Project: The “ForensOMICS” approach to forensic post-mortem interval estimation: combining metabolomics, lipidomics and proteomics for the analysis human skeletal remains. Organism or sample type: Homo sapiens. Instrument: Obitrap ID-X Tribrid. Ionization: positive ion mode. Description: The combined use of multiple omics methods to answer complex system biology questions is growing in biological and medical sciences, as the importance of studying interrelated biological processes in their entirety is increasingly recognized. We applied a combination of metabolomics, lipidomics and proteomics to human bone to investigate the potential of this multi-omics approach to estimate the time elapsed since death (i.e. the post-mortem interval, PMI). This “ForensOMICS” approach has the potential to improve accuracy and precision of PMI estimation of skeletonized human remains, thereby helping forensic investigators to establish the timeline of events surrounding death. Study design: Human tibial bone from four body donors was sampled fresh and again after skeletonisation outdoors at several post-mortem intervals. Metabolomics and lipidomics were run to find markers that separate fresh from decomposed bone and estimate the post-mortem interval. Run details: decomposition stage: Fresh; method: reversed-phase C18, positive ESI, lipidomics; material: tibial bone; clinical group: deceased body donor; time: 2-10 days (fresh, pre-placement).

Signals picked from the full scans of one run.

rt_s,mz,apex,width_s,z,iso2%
529,740.6027,3.3e6,5,1,-
529,539.0498,1.2e6,11,-,-
529,747.6137,8.2e5,4,-,-
529,909.6227,7.7e5,12,-,-
529,819.5107,7.4e5,3,-,-
529,700.5575,7.3e5,4,-,-
529,567.0273,6.5e5,9,-,-
530,726.6244,2.8e6,5,1,-
530,825.6208,1.5e6,5,1,-
530,996.7707,1.1e6,10,1,-
530,593.0884,7.9e5,7,-,-
530,869.6465,7.8e5,3,-,-
530,775.9866,7.0e5,8,-,-
530,956.7919,6.7e5,12,-,-
530,854.6685,6.6e5,2,-,-
530,932.7187,6.6e5,6,-,-
530,776.6400,3.0e6,10,1,-
530,855.7431,2.9e6,20,1,18
530,978.8303,2.8e6,22,-,-
530,885.7594,1.0e6,11,-,-
530,583.4104,8.8e5,7,-,-
530,717.5635,8.4e5,10,-,-
530,534.3873,7.7e5,8,-,-
530,797.9993,7.6e5,11,-,-
530,687.9342,7.5e5,10,-,-
530,540.4109,7.2e5,17,-,-
530,628.4991,6.9e5,6,-,-
530,596.5100,6.9e5,15,-,-
530,646.9712,6.5e5,5,-,-
531,872.6973,1.2e6,10,-,-
531,755.6590,1.2e6,6,-,-
531,624.5564,1.0e6,4,-,-
531,524.3748,1.0e6,19,-,-
531,741.6417,2.8e6,10,-,-
531,962.8360,2.0e6,7,1,-
531,936.8193,1.9e6,7,-,-
531,766.6192,1.8e6,4,-,-
531,832.6669,1.8e6,7,1,-
531,767.6222,1.5e6,4,-,-
531,860.7010,1.2e6,6,-,-
531,943.7380,1.2e6,11,-,-
531,898.7187,8.5e5,11,-,-
531,568.5666,7.6e5,4,-,-
532,568.7349,9.7e5,15,-,-
532,651.1216,9.1e5,7,3,-
532,713.0100,8.5e5,7,-,-
532,782.6850,7.6e5,11,-,-
532,972.7364,1.9e6,5,1,-
532,826.7093,1.7e6,12,1,-
532,926.7579,1.1e6,11,-,-
532,816.6741,1.0e6,6,1,-
532,469.3614,8.7e5,8,-,-
532,523.0015,8.2e5,7,-,-
532,610.6249,8.2e5,4,-,-
532,537.6770,7.3e5,10,-,-
532,622.4396,6.9e5,4,-,-
533,565.5668,2.8e6,5,1,-
533,763.6435,8.3e5,3,-,-
533,856.6737,7.3e5,21,-,-
533,742.6190,2.7e6,5,-,-
533,369.3525,1.2e6,7,-,-
534,554.0596,1.1e6,4,-,-
534,519.3777,9.1e5,8,3,-
534,906.6984,6.8e5,4,-,-
534,825.6998,3.5e6,15,-,-
534,808.7017,1.1e6,11,1,-
534,828.6400,7.7e5,14,-,-
534,465.3581,7.5e5,7,-,-
534,802.6232,7.1e5,4,-,-
535,607.7643,9.2e5,7,-,-
535,636.7807,7.6e5,13,-,-
536,696.5774,1.6e6,10,-,-
536,745.5892,9.3e5,19,-,-
536,979.8359,1.9e6,17,-,-
536,946.7197,9.3e5,3,-,-
536,967.7192,6.9e5,9,-,-
537,770.5986,2.3e6,9,-,-
537,827.6362,1.6e6,8,-,-
537,825.6209,1.0e6,7,-,-
537,829.6520,9.5e5,12,-,-
537,1004.7729,6.6e5,8,-,-
537,549.0627,1.0e6,11,-,-
537,938.8014,9.6e5,5,-,-
537,915.7216,7.8e5,20,-,-
537,927.7687,7.4e5,4,-,-
538,853.6509,1.0e6,9,-,-
538,760.2204,9.9e5,4,-,-
538,912.7809,9.3e5,8,-,-
538,731.9609,8.1e5,15,-,-
538,837.0904,7.5e5,26,-,-
538,968.1655,1.1e6,10,-,-
538,910.1235,1.0e6,4,-,-
538,933.7163,8.8e5,21,-,-
538,771.6056,8.5e5,12,-,-
538,845.7077,6.7e5,3,-,-
539,519.0430,1.3e6,15,-,-
540,884.7545,1.7e6,20,-,-
540,855.6680,1.6e6,21,-,-
540,758.2216,1.6e6,5,1,-
540,911.7745,2.9e6,15,-,-
540,744.6341,1.9e6,4,1,-
540,988.7791,1.6e6,20,-,-
540,859.7011,8.9e5,13,-,-
541,742.6192,2.2e6,4,1,-
541,772.6574,1.9e6,6,-,-
541,795.6105,1.2e6,10,1,-
541,583.4107,1.0e6,5,-,-
541,651.1216,9.6e5,5,-,-
542,728.6400,3.2e6,5,1,-
542,819.6901,2.5e6,12,-,-
542,924.6413,6.6e5,8,-,-
542,711.5967,2.5e6,11,-,-
542,853.6940,1.0e6,8,-,-
542,763.6287,8.4e5,3,-,-
542,996.7714,7.1e5,7,-,-
543,773.5897,1.4e6,5,1,-
543,722.5933,8.4e5,13,-,-
543,757.0362,6.8e5,16,-,-
544,783.6872,2.5e6,6,-,-
544,881.6831,1.6e6,22,-,-
544,852.6897,1.5e6,8,-,-
544,727.6273,9.6e5,7,-,-
544,568.7351,8.8e5,7,-,-
545,789.6123,2.1e6,6,-,-
545,745.5916,1.0e6,6,-,-
545,809.5860,7.1e5,2,-,-
545,914.7602,2.2e6,17,-,-
545,725.6126,1.7e6,8,-,-
545,762.6263,1.5e6,13,-,-
545,799.6051,1.5e6,5,-,-
545,883.7428,7.6e5,7,-,-
545,931.6354,6.9e5,9,-,-
546,662.5720,1.8e6,5,1,-
546,737.6129,1.6e6,9,-,-
546,735.0231,9.9e5,3,-,-
546,839.7105,9.6e5,4,-,-
546,713.6118,9.4e5,8,-,-
546,819.5102,7.1e5,4,-,-
547,1169.8534,3.0e6,8,1,-
547,924.1400,1.8e6,12,-,-
547,1185.8480,1.5e6,30,-,-
547,745.6368,1.0e6,5,-,-
547,672.5261,7.1e5,2,-,-
547,856.7131,6.8e5,3,-,-
548,751.6280,1.6e6,9,-,-
548,954.8202,1.3e6,10,-,-
548,549.5077,1.2e6,3,-,-
548,990.1793,8.3e5,10,-,-
548,665.9210,8.1e5,8,-,-
548,873.7468,6.6e5,4,-,-
549,942.7882,2.4e6,18,-,-
549,775.6057,1.3e6,5,-,-
549,731.9604,1.2e6,8,-,-
549,817.6804,1.1e6,9,-,-
549,882.7325,8.4e5,5,-,-
549,685.4992,7.5e5,5,-,-
549,513.4192,6.7e5,43,-,-
549,728.6400,3.3e6,5,1,-
549,1081.8008,2.6e6,14,1,-
549,901.6248,2.5e6,11,2,-
549,854.7068,2.5e6,14,1,-
549,1096.7928,2.4e6,11,-,-
549,761.5893,1.6e6,5,1,-
549,962.8066,1.0e6,10,1,-
549,888.6129,9.6e5,25,-,-
549,968.1656,9.2e5,16,-,-
549,595.5306,8.7e5,4,-,-
549,779.0482,8.0e5,11,-,-
549,621.3933,7.9e5,25,-,-
549,656.5310,7.2e5,15,-,-
549,601.4704,7.2e5,11,-,-
549,584.4367,7.0e5,16,-,-
550,901.7226,2.7e6,12,-,-
550,548.5040,2.6e6,5,-,-
550,727.0257,1.7e6,11,-,-
550,1141.8220,1.5e6,11,-,-
550,982.7879,1.1e6,28,-,-
550,775.9864,1.0e6,26,-,-
550,819.6329,1.0e6,4,-,-
550,1126.8297,1.0e6,22,-,-
550,564.3591,6.9e5,12,-,-
550,759.6113,2.9e6,12,1,28
550,843.5831,2.5e6,8,-,-
550,1184.8448,2.1e6,8,-,-
550,880.6152,2.0e6,11,-,-
550,666.6036,1.8e6,7,1,-
550,923.6920,1.7e6,5,1,-
550,946.1533,1.7e6,6,-,-
550,845.7198,1.6e6,12,-,-
550,828.7015,1.5e6,5,-,-
550,852.6904,1.5e6,5,-,-
550,863.5369,1.2e6,5,-,-
550,737.6280,1.1e6,4,-,-
550,909.6225,1.0e6,11,2,-
550,743.5795,9.8e5,9,-,-
550,584.4732,9.7e5,17,-,-
550,866.5996,9.5e5,8,-,-
550,690.9970,8.3e5,8,-,-
550,596.5092,6.7e5,5,-,-
551,709.9474,1.0e6,56,-,-
